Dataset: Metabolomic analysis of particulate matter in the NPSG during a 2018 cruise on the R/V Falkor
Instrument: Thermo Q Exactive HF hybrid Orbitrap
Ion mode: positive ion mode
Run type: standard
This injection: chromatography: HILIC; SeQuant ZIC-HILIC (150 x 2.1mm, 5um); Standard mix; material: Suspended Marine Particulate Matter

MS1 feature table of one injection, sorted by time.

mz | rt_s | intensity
226.180 | 797 | 4.9e4
169.050 | 798 | 5.2e4
158.154 | 798 | 5.0e4
276.181 | 798 | 4.8e4
626.909 | 798 | 4.3e4
212.128 | 798 | 4.1e4
80.980 | 799 | 5.2e4
137.984 | 799 | 4.8e4
60.058 | 799 | 4.5e4
267.976 | 800 | 5.1e4
269.138 | 800 | 4.0e4
605.893 | 800 | 4.0e4
139.087 | 800 | 3.8e4
138.066 | 801 | 5.3e4
277.199 | 801 | 3.7e4
139.123 | 802 | 1.1e5
271.154 | 802 | 5.6e4
222.057 | 802 | 5.6e4
87.056 | 802 | 5.5e4
130.933 | 802 | 5.3e4
256.263 | 802 | 4.7e4
192.954 | 802 | 4.7e4
197.154 | 802 | 4.5e4
199.181 | 802 | 4.1e4
183.032 | 803 | 9.6e4
223.133 | 803 | 4.0e4
140.082 | 804 | 5.6e4
376.233 | 804 | 4.7e4
370.963 | 804 | 4.0e4
288.180 | 805 | 5.3e4
161.013 | 805 | 4.6e4
320.170 | 808 | 4.0e4
74.531 | 808 | 3.8e4
403.135 | 809 | 9.1e4
211.096 | 809 | 4.6e4
112.087 | 809 | 4.3e4
212.128 | 809 | 3.9e4
226.034 | 810 | 6.7e4
131.070 | 810 | 5.1e4
354.940 | 810 | 4.1e4
